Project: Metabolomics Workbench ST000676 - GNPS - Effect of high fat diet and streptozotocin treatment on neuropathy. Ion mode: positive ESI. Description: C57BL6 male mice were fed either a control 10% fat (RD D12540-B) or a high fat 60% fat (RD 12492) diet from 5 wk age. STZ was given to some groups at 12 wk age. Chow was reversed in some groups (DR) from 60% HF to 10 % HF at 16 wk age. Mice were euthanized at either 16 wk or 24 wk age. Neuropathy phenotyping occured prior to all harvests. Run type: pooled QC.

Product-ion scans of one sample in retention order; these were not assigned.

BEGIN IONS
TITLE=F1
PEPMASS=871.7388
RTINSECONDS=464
813.687 100
871.741 19
184.073 13
END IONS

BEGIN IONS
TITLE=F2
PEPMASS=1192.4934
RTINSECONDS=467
787.674 100
1192.496 68
788.676 60
809.653 58
810.656 42
641.509 16
184.074 13
574.508 10
574.529 9
750.567 7
811.651 7
813.695 7
831.153 5
850.656 5
850.694 5
835.681 4
846.640 4
642.519 3
852.679 3
789.680 3
830.666 2
883.146 2
END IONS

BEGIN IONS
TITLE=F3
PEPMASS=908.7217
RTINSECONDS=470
850.673 100
908.721 32
371.102 6
184.073 6
355.072 6
446.122 4
445.115 3
372.104 3
356.072 3
429.091 2
341.017 2
281.054 2
430.094 2
END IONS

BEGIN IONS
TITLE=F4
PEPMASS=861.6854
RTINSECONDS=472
861.687 100
802.621 15
803.688 11
678.620 8
184.074 2
802.702 1
823.666 1
824.670 1
760.612 1
836.666 1
END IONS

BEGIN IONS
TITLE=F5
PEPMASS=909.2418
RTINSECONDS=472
909.241 100
851.669 33
371.100 10
355.070 9
372.102 7
446.119 6
850.681 6
356.070 6
430.089 5
445.120 5
429.091 4
281.051 3
341.018 3
342.022 2
184.072 2
849.674 1
266.998 1
297.089 1
522.124 1
282.050 1
504.113 1
835.644 1
END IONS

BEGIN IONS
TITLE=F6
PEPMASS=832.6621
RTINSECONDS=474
832.659 100
773.506 4
828.707 3
630.612 3
184.075 3
803.124 3
814.693 3
670.631 2
691.606 2
827.727 2
649.504 2
652.630 1
670.653 1
517.860 1
813.676 1
612.623 1
827.691 1
446.325 1
387.291 1
774.625 1
814.677 1
670.677 1
END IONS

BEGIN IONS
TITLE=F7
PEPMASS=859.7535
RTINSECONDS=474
801.684 100
859.742 23
184.072 12
END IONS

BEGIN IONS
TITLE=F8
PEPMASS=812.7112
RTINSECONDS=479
801.685 100
794.677 54
184.072 26
764.593 21
802.692 21
632.626 16
640.598 9
264.269 4
765.598 4
631.619 4
265.270 4
753.599 4
614.613 3
630.619 3
629.599 2
641.604 2
650.649 2
612.607 1
613.616 1
END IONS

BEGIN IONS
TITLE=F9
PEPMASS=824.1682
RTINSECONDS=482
765.599 100
764.594 49
641.605 47
640.601 33
824.167 6
822.042 3
619.610 2
683.597 1
146.981 1
184.073 1
END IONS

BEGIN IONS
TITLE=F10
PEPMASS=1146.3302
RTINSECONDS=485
1146.331 100
1111.294 20
371.102 18
355.071 16
429.090 16
445.122 14
503.108 7
281.052 5
341.019 4
519.140 3
1095.263 2
577.129 2
221.085 1
266.998 1
297.083 1
651.148 1
889.238 1
741.198 1
415.039 1
1142.675 1
873.202 1
223.064 1
END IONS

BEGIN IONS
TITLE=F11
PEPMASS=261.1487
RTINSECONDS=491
98.975 100
99.982 74
159.004 65
201.067 63
219.059 44
141.004 35
152.099 18
139.999 9
END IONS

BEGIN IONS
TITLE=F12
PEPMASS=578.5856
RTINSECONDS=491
578.587 100
560.576 20
266.284 18
301.141 13
312.330 7
284.294 4
543.355 2
576.680 1
83.090 1
576.743 1
314.270 1
414.269 1
END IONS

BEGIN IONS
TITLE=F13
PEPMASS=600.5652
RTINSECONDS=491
565.521 100
600.564 61
327.288 31
313.274 28
583.513 10
383.315 9
439.378 7
341.305 6
299.254 4
583.547 3
217.141 2
264.275 2
277.211 2
582.577 1
309.286 1
467.436 1
299.272 1
295.221 1
END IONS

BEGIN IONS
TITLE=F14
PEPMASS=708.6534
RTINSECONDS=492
88.112 100
593.476 93
88.122 74
88.077 69
593.516 40
673.599 28
603.569 27
648.591 14
END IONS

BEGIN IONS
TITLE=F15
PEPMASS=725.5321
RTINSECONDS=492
643.528 100
725.541 68
666.482 12
643.584 5
357.202 4
665.516 4
665.464 3
578.515 3
452.349 3
335.117 2
717.110 2
666.513 2
542.517 2
END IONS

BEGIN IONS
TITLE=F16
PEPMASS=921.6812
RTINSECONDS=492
643.529 100
921.694 96
839.695 58
301.141 11
780.620 10
859.656 9
837.668 4
838.679 4
834.631 3
756.568 2
838.706 2
642.589 2
853.676 2
642.565 2
778.600 2
655.635 2
837.713 2
779.617 1
656.632 1
780.555 1
654.618 1
756.602 1
END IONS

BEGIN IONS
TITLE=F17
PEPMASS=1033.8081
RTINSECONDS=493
643.527 100
1033.802 38
413.265 37
838.689 10
837.680 5
838.716 4
643.618 4
839.685 3
837.656 3
839.711 3
951.651 3
938.528 2
951.699 1
643.312 1
642.579 1
END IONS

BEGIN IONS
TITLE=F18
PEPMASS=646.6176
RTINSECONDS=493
628.598 100
646.613 27
262.252 18
264.268 13
610.588 6
282.280 3
280.264 3
610.615 1
250.255 1
598.583 1
252.272 1
END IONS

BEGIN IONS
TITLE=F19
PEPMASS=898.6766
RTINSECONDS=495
838.684 100
898.678 80
779.615 11
839.600 6
837.688 5
846.676 2
655.620 2
715.595 2
815.701 1
778.602 1
573.482 1
END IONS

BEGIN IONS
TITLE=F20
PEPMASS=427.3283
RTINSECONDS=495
427.329 100
383.179 13
264.272 13
185.112 12
162.948 10
418.305 7
105.032 6
184.072 5
341.127 5
222.019 5
418.324 5
344.983 4
118.921 3
121.096 2
93.069 2
107.079 1
418.823 1
235.120 1
END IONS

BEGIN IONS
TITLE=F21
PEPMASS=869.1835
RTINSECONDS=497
837.684 100
869.184 27
778.611 24
838.686 21
841.610 19
654.619 13
811.613 6
842.620 5
779.614 4
811.651 3
842.597 2
717.620 2
839.669 2
810.620 2
782.580 2
184.077 2
811.586 1
851.706 1
778.565 1
END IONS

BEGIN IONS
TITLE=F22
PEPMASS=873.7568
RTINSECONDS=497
815.702 100
873.748 33
184.072 13
END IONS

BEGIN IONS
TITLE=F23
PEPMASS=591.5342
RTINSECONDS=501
591.535 100
237.238 5
236.234 3
236.246 2
250.247 2
254.253 1
224.237 1
123.117 1
347.178 1
561.576 1
309.046 1
573.589 1
239.254 1
225.253 1
488.445 1
END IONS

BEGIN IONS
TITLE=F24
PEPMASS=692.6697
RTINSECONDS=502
414.269 100
692.668 72
413.266 58
301.141 28
302.145 20
59.062 5
657.565 2
675.599 1
369.347 1
END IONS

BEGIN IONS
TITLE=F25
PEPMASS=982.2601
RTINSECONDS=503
982.262 100
371.100 11
445.120 9
355.071 8
429.089 5
519.145 3
281.050 2
341.017 2
895.711 2
503.112 2
880.705 1
297.081 1
880.740 1
900.694 1
965.754 1
900.667 1
223.061 1
881.737 1
266.998 1
894.702 1
965.788 1
521.117 1
END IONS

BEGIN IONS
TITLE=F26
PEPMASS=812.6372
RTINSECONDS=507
794.687 100
632.635 48
264.268 18
614.624 14
650.644 8
616.640 2
602.625 2
282.279 2
252.268 2
END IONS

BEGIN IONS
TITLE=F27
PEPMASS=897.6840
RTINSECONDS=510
619.527 100
301.141 35
184.072 3
837.687 2
862.696 2
810.599 2
837.500 1
810.632 1
END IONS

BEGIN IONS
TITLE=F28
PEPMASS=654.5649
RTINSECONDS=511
636.627 100
654.569 58
355.287 18
381.300 18
618.617 15
549.483 12
383.320 10
619.568 8
264.268 7
282.281 7
300.290 6
409.334 6
577.521 5
521.455 4
437.364 3
318.302 3
354.373 3
265.253 3
637.309 2
END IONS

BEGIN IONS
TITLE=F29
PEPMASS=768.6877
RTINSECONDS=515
768.685 100
88.113 14
627.524 1
184.072 1
495.416 1
686.578 1
282.277 1
579.518 1
708.572 1
627.545 1
END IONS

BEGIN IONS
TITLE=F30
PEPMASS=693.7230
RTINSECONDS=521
693.721 100
414.274 64
415.270 48
579.538 36
413.268 32
658.598 26
301.140 20
658.572 19
302.148 18
88.113 16
606.611 16
303.147 13
415.297 9
676.582 9
675.657 8
630.597 7
338.273 5
396.347 5
630.626 5
394.332 5
675.615 4
337.276 4
END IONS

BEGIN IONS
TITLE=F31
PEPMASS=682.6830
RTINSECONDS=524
682.680 100
665.465 57
619.615 13
647.596 13
609.401 11
497.276 10
369.348 8
371.354 8
637.640 7
619.641 7
59.061 7
552.333 5
496.286 5
264.267 5
608.405 5
553.348 4
672.653 3
601.606 3
665.421 3
664.635 2
383.309 2
579.530 2
END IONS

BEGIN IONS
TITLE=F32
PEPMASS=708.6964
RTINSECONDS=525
708.699 100
593.516 17
430.234 11
59.062 6
673.602 6
88.112 6
663.436 5
411.351 5
549.486 5
429.239 4
369.350 4
429.261 3
551.337 3
413.260 3
691.601 3
387.339 3
631.554 2
318.124 2
413.355 2
386.356 2
386.378 2
691.451 2
END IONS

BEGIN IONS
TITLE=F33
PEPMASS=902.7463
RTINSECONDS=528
902.751 100
629.480 46
605.479 29
575.506 27
885.724 9
293.212 7
867.717 6
631.497 5
603.456 3
577.518 2
843.648 1
843.621 1
849.686 1
611.474 1
740.715 1
603.544 1
549.480 1
899.862 1
475.360 1
END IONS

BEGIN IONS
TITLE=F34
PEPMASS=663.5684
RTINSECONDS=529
663.560 100
645.636 26
369.352 16
607.391 15
551.327 13
495.270 11
645.562 10
439.202 4
262.248 2
367.336 2
549.473 2
295.225 2
264.268 2
265.269 2
627.620 2
658.610 2
477.447 1
381.362 1
278.280 1
383.134 1
297.290 1
280.266 1
END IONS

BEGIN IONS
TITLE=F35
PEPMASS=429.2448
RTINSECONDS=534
429.240 100
165.090 78
163.112 13
149.093 11
191.107 11
401.347 11
219.133 10
205.120 9
177.092 8
175.112 7
383.343 7
177.120 6
137.096 5
331.266 5
275.205 4
369.229 4
159.121 4
88.113 4
247.176 4
173.098 4
165.115 3
289.206 3
END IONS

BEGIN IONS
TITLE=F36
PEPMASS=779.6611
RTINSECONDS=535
779.664 100
744.625 54
762.637 12
743.466 9
221.051 6
88.113 6
474.329 4
726.607 4
714.590 4
580.544 4
492.342 4
473.323 4
743.427 3
462.304 3
548.470 3
548.494 3
222.052 3
520.450 2
474.359 2
576.500 2
490.331 2
732.601 2
END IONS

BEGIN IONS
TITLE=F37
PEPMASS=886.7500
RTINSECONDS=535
851.714 100
886.741 96
595.467 12
575.502 8
571.473 5
573.483 3
833.705 3
259.205 2
597.483 2
869.713 2
569.461 1
589.475 1
315.234 1
521.431 1
868.744 1
END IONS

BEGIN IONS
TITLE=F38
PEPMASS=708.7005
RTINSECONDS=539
708.693 100
59.063 19
411.347 18
575.502 17
435.347 15
409.332 8
632.635 7
603.532 4
463.377 3
547.472 3
437.363 3
491.411 2
650.649 2
264.269 2
519.439 1
706.433 1
263.236 1
521.446 1
691.596 1
521.469 1
706.374 1
493.428 1
END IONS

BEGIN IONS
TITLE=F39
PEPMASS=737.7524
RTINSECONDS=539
737.750 100
88.113 37
632.634 26
650.642 11
264.268 5
614.620 2
702.578 2
579.541 1
282.278 1
735.388 1
END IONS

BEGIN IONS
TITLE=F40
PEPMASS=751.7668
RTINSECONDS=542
751.764 100
710.385 44
102.128 26
711.383 15
632.635 15
88.113 8
650.628 6
264.268 4
652.634 2
634.661 2
673.636 2
734.609 2
691.516 2
709.384 2
634.617 1
614.636 1
282.278 1
749.185 1
650.670 1
60.083 1
709.349 1
89.114 1
END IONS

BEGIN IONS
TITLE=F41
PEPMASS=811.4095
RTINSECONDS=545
811.411 100
709.380 29
184.072 6
538.461 2
707.538 1
537.450 1
693.379 1
794.547 1
565.479 1
751.616 1
794.654 1
185.078 1
808.838 1
599.476 1
751.487 1
600.514 1
490.393 1
END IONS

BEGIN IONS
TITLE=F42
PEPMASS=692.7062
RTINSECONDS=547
414.271 100
413.266 65
692.701 50
301.141 26
302.145 20
657.579 4
59.063 4
674.677 2
415.270 2
369.362 1
348.180 1
403.235 1
657.608 1
595.272 1
END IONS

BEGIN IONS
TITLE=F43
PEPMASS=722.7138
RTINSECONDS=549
722.712 100
425.364 20
59.063 16
575.506 10
449.362 9
463.379 8
369.349 8
561.488 7
705.502 7
423.349 5
704.694 5
477.395 5
451.380 5
607.563 4
437.368 3
705.592 3
521.470 3
581.540 3
547.464 2
589.519 2
603.530 2
533.446 2
END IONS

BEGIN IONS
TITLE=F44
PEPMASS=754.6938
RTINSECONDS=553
754.685 100
88.113 12
551.504 11
523.473 7
719.604 2
495.443 1
481.384 1
672.636 1
89.116 1
577.510 1
667.696 1
END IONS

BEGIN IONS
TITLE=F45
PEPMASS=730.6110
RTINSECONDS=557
369.352 100
730.601 80
695.578 21
665.414 8
189.171 5
370.349 5
713.613 5
184.069 4
695.542 4
371.356 3
367.326 3
257.213 3
247.239 3
713.582 3
245.227 2
125.137 2
713.483 2
695.498 2
679.452 2
367.347 2
353.317 2
345.225 2
END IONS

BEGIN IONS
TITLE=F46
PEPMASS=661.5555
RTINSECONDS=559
369.352 100
643.643 49
661.560 45
293.211 24
275.200 6
292.303 5
293.306 5
301.137 4
362.357 4
641.636 4
644.567 3
219.175 3
287.271 2
259.240 2
281.300 2
217.189 2
147.117 2
203.180 2
201.166 2
642.639 2
215.180 2
360.357 2
END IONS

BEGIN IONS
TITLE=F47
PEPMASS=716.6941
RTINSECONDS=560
716.693 100
59.063 17
714.376 1
END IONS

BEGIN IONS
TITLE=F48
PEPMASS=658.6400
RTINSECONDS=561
640.631 100
658.648 24
360.353 14
369.356 1
END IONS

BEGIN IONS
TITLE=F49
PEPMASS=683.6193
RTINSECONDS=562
370.356 100
369.352 68
648.581 47
368.340 30
367.335 22
279.230 3
161.132 2
280.238 2
147.117 2
665.605 2
243.210 1
135.116 1
259.241 1
233.226 1
175.146 1
287.273 1
END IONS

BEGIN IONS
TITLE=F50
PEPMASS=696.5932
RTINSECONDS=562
369.353 100
696.597 71
311.222 13
679.567 8
293.212 7
661.614 7
581.544 3
397.368 2
161.132 2
147.116 2
243.211 2
339.291 2
275.202 2
259.243 1
135.117 1
175.147 1
257.226 1
287.274 1
233.226 1
END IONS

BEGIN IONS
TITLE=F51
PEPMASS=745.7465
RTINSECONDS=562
745.741 100
687.573 40
88.113 32
687.626 5
88.075 5
545.437 4
369.354 4
59.063 2
743.329 2
184.075 2
489.364 2
685.629 1
661.607 1
604.529 1
601.510 1
467.393 1
311.304 1
680.654 1
547.471 1
465.380 1
109.107 1
80.950 1
END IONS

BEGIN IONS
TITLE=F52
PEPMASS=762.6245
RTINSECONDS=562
465.396 100
680.625 75
463.380 60
601.522 58
545.459 36
491.411 35
573.489 31
517.427 27
467.411 25
745.639 25
489.395 22
575.505 19
519.443 15
547.474 12
702.605 5
727.630 5
263.237 4
493.427 4
261.221 3
184.072 2
579.526 2
265.255 1
END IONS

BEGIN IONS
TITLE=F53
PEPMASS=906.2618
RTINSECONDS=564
906.263 100
429.090 19
355.071 13
281.051 4
341.019 4
221.085 4
503.109 2
889.236 2
295.103 1
415.036 1
651.144 1
207.032 1
577.129 1
903.370 1
369.123 1
489.057 1
871.741 1
267.000 1
400.986 1
578.524 1
147.066 1
END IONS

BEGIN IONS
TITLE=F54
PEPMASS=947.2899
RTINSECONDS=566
947.291 100
59.062 4
944.265 1
END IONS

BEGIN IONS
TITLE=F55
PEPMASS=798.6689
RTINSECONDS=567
798.663 100
575.506 39
391.284 20
525.395 13
501.396 10
149.023 3
527.411 2
161.132 2
279.159 2
167.032 1
499.376 1
408.313 1
680.636 1
713.593 1
577.520 1
261.150 1
749.495 1
263.235 1
END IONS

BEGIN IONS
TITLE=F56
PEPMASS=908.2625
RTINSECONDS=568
908.258 100
597.487 24
599.504 18
891.711 11
429.088 5
431.086 5
355.068 4
430.091 3
601.520 3
357.066 2
356.069 2
621.489 2
873.705 2
281.051 1
221.085 1
891.235 1
337.275 1
341.017 1
611.464 1
623.488 1
573.482 1
88.113 1
END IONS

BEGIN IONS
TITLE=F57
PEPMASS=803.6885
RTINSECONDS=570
413.267 100
803.682 62
718.604 6
785.747 6
743.459 4
59.063 3
523.533 2
301.149 2
743.652 1
473.333 1
536.440 1
743.609 1
743.430 1
505.421 1
785.807 1
786.686 1
687.542 1
END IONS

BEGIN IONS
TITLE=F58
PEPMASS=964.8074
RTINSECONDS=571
686.558 100
929.757 61
685.550 42
603.532 40
947.788 26
645.493 7
647.506 6
601.517 5
627.532 5
309.219 4
619.473 3
686.436 2
665.513 2
625.502 2
946.797 1
625.533 1
317.208 1
267.213 1
END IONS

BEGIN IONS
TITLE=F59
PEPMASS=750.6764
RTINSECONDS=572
750.674 100
88.113 15
549.490 9
477.395 4
453.395 3
451.376 3
493.423 2
563.502 1
479.413 1
575.498 1
505.439 1
491.409 1
521.456 1
465.398 1
577.520 1
561.483 1
603.536 1
463.383 1
547.466 1
589.519 1
715.635 1
END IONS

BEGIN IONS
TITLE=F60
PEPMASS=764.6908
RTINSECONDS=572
764.687 100
102.128 10
579.532 10
493.424 8
547.475 7
519.440 3
465.396 3
521.462 3
575.503 2
491.406 1
578.530 1
467.396 1
747.641 1
663.577 1
682.639 1
467.420 1
604.543 1
577.508 1
746.744 1
490.409 1
762.240 1
702.628 1
END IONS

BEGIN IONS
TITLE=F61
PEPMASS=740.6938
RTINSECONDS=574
523.465 100
522.461 70
441.386 60
440.382 55
551.495 45
467.403 40
495.434 36
466.398 31
494.430 27
579.522 26
439.379 25
550.494 22
521.458 21
469.416 17
468.415 16
465.396 11
578.522 9
497.448 9
493.426 7
496.448 7
723.646 5
549.486 5
END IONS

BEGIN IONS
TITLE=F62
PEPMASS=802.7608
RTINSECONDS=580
601.515 100
579.526 88
784.757 69
578.521 54
505.426 43
503.408 43
529.419 31
507.445 25
528.416 22
785.669 21
545.460 19
522.532 17
573.482 16
502.400 15
577.518 11
481.428 11
264.267 10
502.496 10
413.268 9
543.446 9
520.515 9
559.467 9
END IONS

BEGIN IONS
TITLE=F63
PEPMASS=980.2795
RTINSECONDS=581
980.280 100
429.090 16
503.108 13
355.071 10
281.051 9
341.018 4
221.084 4
963.254 3
415.037 2
295.102 2
369.124 1
207.032 1
977.148 1
147.066 1
489.057 1
267.000 1
725.163 1
END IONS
